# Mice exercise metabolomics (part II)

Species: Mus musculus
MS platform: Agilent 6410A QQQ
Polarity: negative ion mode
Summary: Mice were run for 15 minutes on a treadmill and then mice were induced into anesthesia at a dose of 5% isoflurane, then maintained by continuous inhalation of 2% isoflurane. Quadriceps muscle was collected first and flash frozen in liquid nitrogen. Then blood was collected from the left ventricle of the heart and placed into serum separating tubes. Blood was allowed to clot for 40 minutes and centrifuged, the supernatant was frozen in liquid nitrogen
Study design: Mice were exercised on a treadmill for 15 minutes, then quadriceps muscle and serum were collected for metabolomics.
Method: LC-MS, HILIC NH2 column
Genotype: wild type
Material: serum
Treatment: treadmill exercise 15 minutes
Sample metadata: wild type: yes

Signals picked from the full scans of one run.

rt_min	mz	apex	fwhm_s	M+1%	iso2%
10.88	261.058	1.0e3	12	-	-
10.90	255.110	2.0e3	13	-	-
10.93	460.927	1.0e3	8	-	-
10.95	362.998	2.7e3	27	-	-
10.95	458.930	1.7e3	10	-	-
10.95	456.933	1.2e3	10	-	-
10.95	384.980	1.1e3	27	-	-
10.97	420.957	1.0e3	28	-	-
10.98	545.163	1.2e3	22	41	-
10.98	402.969	1.2e3	34	-	-
10.98	356.997	1.1e3	14	-	-
10.98	651.058	1.0e3	22	30	-
10.98	372.101	9.6e2	11	-	-
11.00	647.063	3.0e3	21	-	-
11.00	307.037	2.8e3	22	-	-
11.00	897.149	2.0e3	16	-	-
11.00	389.107	1.4e3	17	-	-
11.00	344.017	1.1e3	19	-	-
11.00	613.084	9.7e2	16	-	-
11.02	299.037	2.0e3	18	-	-
11.02	895.152	1.9e3	16	-	-
11.02	496.173	1.1e3	15	-	-
11.02	899.144	1.0e3	6	-	-
11.02	227.200	9.1e2	44	-	-
11.03	269.064	3.7e3	20	-	-
11.03	248.084	3.5e3	20	-	-
11.03	553.128	2.4e3	17	30	41
11.03	137.036	1.9e3	13	-	-
11.03	174.065	1.3e3	15	-	-
11.03	365.056	1.1e3	15	-	-
11.03	575.110	9.2e2	16	-	-
11.03	421.195	8.5e2	14	-	-
11.03	983.376	8.2e2	9	-	-
11.05	839.191	3.4e3	15	36	-
11.05	163.099	2.3e3	17	-	-
11.05	127.052	2.1e3	16	-	-
11.05	1085.283	2.0e3	12	-	-
11.05	164.085	2.0e3	15	-	-
11.05	1087.282	1.7e3	10	43	27
11.05	795.213	1.6e3	11	41	-
11.05	735.294	1.5e3	14	41	-
11.05	293.087	1.5e3	14	-	-
11.05	853.174	9.6e2	17	-	-
11.05	193.058	9.5e2	10	-	-
11.05	1143.241	9.0e2	14	58	102
11.05	1043.305	8.5e2	11	-	-
11.07	547.124	2.4e3	11	25	43
11.07	737.251	2.2e3	9	43	-
11.07	517.148	1.7e3	12	-	-
11.07	985.344	1.3e3	8	-	-
11.07	293.091	1.0e3	11	-	-
11.07	337.113	9.6e2	15	-	-
11.08	329.085	3.5e3	19	20	-
11.08	230.055	1.1e3	15	-	-
11.10	590.108	2.0e3	19	-	-
11.10	240.037	1.6e3	22	-	-
11.10	592.105	1.5e3	19	-	-
11.10	1086.284	1.1e3	11	-	-
11.10	555.184	8.6e2	10	-	-
11.12	838.196	1.5e3	16	-	-
11.12	611.085	1.2e3	19	-	-
11.12	372.097	1.2e3	14	-	-
11.12	955.108	9.6e2	19	-	-
11.12	841.191	8.7e2	13	-	-
11.13	218.055	1.6e3	14	-	-
11.13	263.056	1.4e3	18	-	-
11.13	306.045	1.2e3	20	-	-
11.13	152.082	1.0e3	17	-	-
11.13	957.096	9.1e2	8	-	-
11.15	649.060	3.1e3	19	25	-
11.15	593.100	1.3e3	19	-	-
11.15	705.023	1.2e3	16	-	-
11.17	398.975	3.1e3	36	-	-
11.17	364.996	1.9e3	26	-	-
11.18	327.022	2.0e3	28	-	-
11.18	345.011	1.7e3	28	-	-
11.18	301.027	9.6e2	7	-	-
11.20	764.980	8.6e2	16	-	-
11.22	707.018	1.3e3	25	-	-
11.22	460.927	9.1e2	22	-	-
11.23	400.972	3.3e3	32	-	-
11.23	356.992	9.3e2	20	-	-
11.25	422.953	1.0e3	23	-	-
11.27	451.091	3.3e3	42	22	-
11.27	179.056	1.8e3	21	-	-
11.27	199.804	1.0e3	7	-	-
11.27	226.236	8.3e2	6	-	-
11.28	450.094	1.2e3	26	-	-
11.30	142.021	1.3e3	33	-	-
11.30	267.107	9.9e2	6	-	-
11.32	230.983	8.5e2	13	-	-
11.32	137.034	8.4e2	9	-	-
11.35	116.969	2.0e3	48	-	-
11.38	171.139	1.2e3	186	-	-
11.38	880.022	8.1e2	23	-	-
11.40	92.929	2.6e3	56	-	-
11.42	94.926	1.8e3	53	-	-
11.45	469.101	3.0e3	29	-	-
11.47	152.884	1.4e3	58	-	-
11.47	150.887	1.3e3	29	-	-
